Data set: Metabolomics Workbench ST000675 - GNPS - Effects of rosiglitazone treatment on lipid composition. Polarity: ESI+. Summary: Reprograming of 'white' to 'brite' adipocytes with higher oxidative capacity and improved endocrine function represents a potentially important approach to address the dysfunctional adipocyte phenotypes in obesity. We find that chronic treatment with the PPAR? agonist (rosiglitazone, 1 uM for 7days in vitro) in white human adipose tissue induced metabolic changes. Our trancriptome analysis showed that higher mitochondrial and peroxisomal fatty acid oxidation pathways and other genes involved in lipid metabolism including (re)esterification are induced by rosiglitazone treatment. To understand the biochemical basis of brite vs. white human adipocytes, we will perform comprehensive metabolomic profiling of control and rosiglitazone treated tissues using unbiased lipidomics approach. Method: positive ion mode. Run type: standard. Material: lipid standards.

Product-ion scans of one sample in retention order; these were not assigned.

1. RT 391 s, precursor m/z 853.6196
198.981:36 579.527:109 790.503:217 790.538:97 793.472:314 793.502:236 795.517:999 808.518:73 853.619:113

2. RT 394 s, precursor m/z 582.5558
59.059:421 59.066:999 537.535:634

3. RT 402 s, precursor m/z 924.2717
147.067:6 207.030:10 221.083:13 223.063:22 266.999:34 281.051:68 295.103:6 297.082:20 341.018:93 355.070:278 371.101:249 415.039:15 429.088:226 445.120:145 503.109:34 519.140:32 577.125:10 593.159:6 651.147:12 873.195:8 889.233:134 924.270:999

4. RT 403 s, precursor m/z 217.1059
98.970:39 98.977:260 115.956:83 175.988:154 217.105:999

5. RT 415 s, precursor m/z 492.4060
60.084:26 88.115:50 102.129:966 175.113:35 251.047:284 290.164:45 307.105:210 307.124:47 307.133:23 340.994:37 355.003:63 363.169:867 369.006:147 369.046:128 383.045:26 383.084:26 399.054:199 411.097:357 419.237:870 457.173:192 475.197:29 475.295:999 492.401:619

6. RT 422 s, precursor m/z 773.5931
184.073:159 579.541:42 601.517:93 725.515:155 762.603:999 763.601:39 773.593:178

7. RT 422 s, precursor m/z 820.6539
184.073:137 762.604:999 820.658:172

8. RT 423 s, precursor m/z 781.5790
492.340:240 492.368:84 579.516:101 579.541:61 646.434:21 654.267:65 781.585:999

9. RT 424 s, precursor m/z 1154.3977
184.073:23 762.578:279 762.589:217 762.612:659 784.570:999 784.593:716 785.597:189 1054.841:55 1154.395:554

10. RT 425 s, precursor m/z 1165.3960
601.523:246 610.585:72 611.600:133 784.559:41 784.587:999 1165.392:688

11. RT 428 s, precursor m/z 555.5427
253.274:59 264.269:160 265.274:305 266.276:297 267.278:85 282.270:52 283.285:32 284.286:54 507.524:49 519.524:70 535.532:67 535.554:24 537.536:999 555.548:256

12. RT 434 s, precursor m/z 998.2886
221.085:12 223.065:13 267.001:28 281.051:64 295.104:10 297.084:18 341.017:70 355.071:203 369.127:7 371.103:192 415.031:9 429.090:152 445.123:125 503.108:69 519.144:25 651.130:7 651.152:7 725.157:6 741.196:5 963.256:104 998.289:999

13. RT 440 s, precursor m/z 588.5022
59.060:9 74.099:175 88.118:21 588.508:999

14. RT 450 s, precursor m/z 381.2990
128.953:24 154.927:54 158.949:27 167.081:14 172.941:71 200.971:23 214.988:43 216.984:16 260.954:170 320.975:29 381.301:999

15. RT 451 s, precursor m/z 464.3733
74.097:528 74.106:296 165.045:42 207.032:329 223.058:391 341.013:543 343.005:363 343.023:999 429.086:525 431.105:424 447.118:484

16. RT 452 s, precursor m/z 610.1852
73.049:12 147.064:24 221.084:97 265.023:17 266.998:103 281.053:100 326.975:28 355.070:489 371.097:15 400.987:74 415.039:39 489.058:19 577.136:16 608.204:10 610.184:999

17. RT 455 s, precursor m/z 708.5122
439.188:16 439.208:23 495.266:296 551.326:208 607.390:330 663.454:740 708.511:999

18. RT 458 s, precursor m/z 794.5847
132.137:865 428.987:156 607.547:93 699.233:149 699.285:448 794.576:999

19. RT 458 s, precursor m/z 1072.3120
221.085:10 223.063:7 266.999:17 281.052:49 295.103:5 297.083:14 341.019:51 355.072:194 371.103:170 415.040:11 429.090:125 445.121:121 503.112:54 519.142:24 577.128:16 799.197:9 815.221:7 1021.234:7 1037.274:114 1072.311:999

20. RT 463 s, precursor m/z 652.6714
88.114:210 261.110:12 327.348:28 565.570:237 652.675:999

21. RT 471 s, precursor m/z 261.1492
54.996:34 56.965:70 98.976:999 99.977:92 99.984:81 140.002:164 141.001:96 141.040:219 158.996:408 159.970:234 159.991:117 160.037:409 184.099:125 201.063:262 220.043:205

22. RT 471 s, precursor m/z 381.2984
69.045:35 172.947:74 260.099:91 260.959:80 320.974:101 321.030:101 321.082:25 381.303:999

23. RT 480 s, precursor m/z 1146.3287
207.031:5 221.084:13 223.063:7 267.000:18 281.051:46 295.104:6 297.083:10 341.018:48 355.070:170 371.101:150 415.038:9 429.089:147 445.120:115 503.108:45 519.140:22 577.128:12 651.147:9 889.231:7 1095.260:11 1111.291:123 1146.328:999

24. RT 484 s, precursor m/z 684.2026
73.050:7 147.065:16 207.033:29 221.084:51 266.999:24 281.052:32 295.105:13 324.989:10 341.019:200 355.070:125 400.987:20 415.042:6 429.090:284 445.126:6 475.003:8 489.057:11 684.205:999

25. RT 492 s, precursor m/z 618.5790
88.075:60 88.114:999 102.133:37 577.319:219

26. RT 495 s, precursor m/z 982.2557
207.027:8 223.064:15 267.002:16 281.051:46 297.082:14 341.020:46 355.070:165 371.100:171 429.088:75 445.123:96 503.107:14 519.133:11 519.151:9 982.261:999

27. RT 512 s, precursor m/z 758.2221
147.066:20 207.032:15 221.083:37 266.999:9 281.051:168 295.105:8 326.965:16 341.019:86 355.071:54 415.038:54 429.088:85 503.108:127 741.198:6 758.222:999

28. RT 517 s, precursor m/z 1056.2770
223.062:9 266.996:16 281.052:37 297.079:12 341.020:45 355.072:159 371.102:166 429.090:93 445.122:123 503.108:19 519.140:23 1056.281:999

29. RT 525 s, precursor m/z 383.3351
59.063:11 88.115:16 127.084:16 322.991:74 323.227:25 325.287:12 339.010:25 383.331:999

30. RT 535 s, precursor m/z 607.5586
88.112:211 217.104:992 495.265:999

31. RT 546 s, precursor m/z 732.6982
88.114:131 647.556:14 732.702:999

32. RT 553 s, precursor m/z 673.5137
358.338:109 638.613:999 639.606:95 640.636:152 673.523:78

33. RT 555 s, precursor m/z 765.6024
343.249:23 580.538:207 680.623:999 683.623:54 703.603:61 703.623:37 765.593:747

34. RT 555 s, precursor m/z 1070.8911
301.136:39 413.268:842 663.453:27 680.623:999 1070.896:697

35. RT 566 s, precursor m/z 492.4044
102.128:999 251.048:67 307.114:104 354.986:23 363.172:191 369.030:23 383.011:39 383.033:35 397.097:24 411.099:218 411.121:24 419.242:132 457.319:39 475.186:105 475.277:53 475.300:368 492.403:578

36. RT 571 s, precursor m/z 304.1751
98.976:35 104.995:36 113.060:999 142.002:83 199.170:196 199.908:25 202.951:74 218.944:155 243.903:408 243.975:109 244.004:54 262.979:226 287.147:295

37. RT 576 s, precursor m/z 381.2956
69.049:13 102.126:41 200.974:29 216.989:22 238.118:16 252.057:32 260.878:16 260.905:33 260.962:115 261.037:65 280.092:25 320.935:54 320.948:27 320.974:36 321.069:100 321.165:9 381.298:999

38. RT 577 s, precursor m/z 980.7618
221.086:22 281.050:34 291.231:107 341.017:25 347.262:21 355.069:35 415.039:21 429.092:47 503.104:42 655.492:125 920.549:21 963.245:24 963.730:999 980.756:251

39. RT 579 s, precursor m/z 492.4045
60.082:22 102.128:999 149.023:21 251.048:50 307.113:79 363.176:174 369.008:72 383.032:80 383.063:24 395.070:21 397.081:55 399.068:21 411.099:146 419.236:82 419.249:21 425.106:22 457.171:32 475.193:49 475.300:178 492.407:510

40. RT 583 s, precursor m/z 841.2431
207.033:113 223.065:81 266.993:20 267.008:54 281.051:355 297.088:72 341.014:107 341.029:69 355.071:751 371.103:719 429.089:413 445.120:333 503.090:19 519.151:76 775.542:92 841.249:999

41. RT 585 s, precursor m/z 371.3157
59.062:999 71.086:36 88.109:181 89.117:41 101.063:162 102.130:206 111.047:91 128.956:49 129.054:122 147.065:156 149.022:79 161.021:177 164.997:55 179.000:86 233.064:213 241.174:133 250.992:102 265.000:70 267.002:70 281.058:36 284.164:36 310.971:170 311.000:227 311.941:152 312.111:38 326.996:233 329.964:39 371.310:704

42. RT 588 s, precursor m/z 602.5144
88.113:581 212.115:29 525.225:114 537.266:31 555.262:39 602.521:999

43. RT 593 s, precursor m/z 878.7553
207.032:19 223.060:10 266.992:33 267.002:11 281.054:107 341.020:81 355.070:260 356.061:114 371.100:117 445.118:57 818.546:96 843.700:137 878.747:999

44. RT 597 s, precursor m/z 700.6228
143.016:164 161.025:30 413.311:277 431.320:27 537.503:37 580.542:482 602.521:609 683.602:999 698.268:22 700.631:513

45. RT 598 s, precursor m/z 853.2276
112.095:24 547.768:52 547.777:26 548.773:492 549.779:283 612.885:125 612.906:28 613.880:125 613.901:62 670.885:29 787.616:102 793.413:32 801.611:56 801.642:87 802.641:16 817.685:337 818.672:88 819.647:80 835.697:89 853.232:999

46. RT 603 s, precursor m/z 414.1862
88.113:999 102.130:57 353.931:61 378.918:196

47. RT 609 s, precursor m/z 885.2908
579.825:30 580.831:413 581.837:240 582.838:19 611.878:14 612.887:231 613.892:109 614.895:9 885.292:999

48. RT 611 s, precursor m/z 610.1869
88.116:21 147.066:33 221.076:49 221.091:32 221.112:32 250.957:26 266.995:134 281.052:87 281.071:41 355.071:695 400.989:115 415.029:33 443.912:35 505.859:135 532.898:50 549.869:51 549.882:64 550.050:19 610.184:999

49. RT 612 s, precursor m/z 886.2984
580.830:44 581.837:500 582.840:48 612.886:23 613.895:264 614.896:21 886.299:999

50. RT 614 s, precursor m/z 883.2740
577.814:37 578.816:260 579.826:226 580.833:106 581.830:51 610.868:104 611.878:116 612.890:52 613.880:14 883.276:999

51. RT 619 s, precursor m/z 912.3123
606.830:8 606.853:19 607.852:274 608.858:219 609.861:105 610.878:26 611.883:147 612.887:127 613.889:44 912.313:999
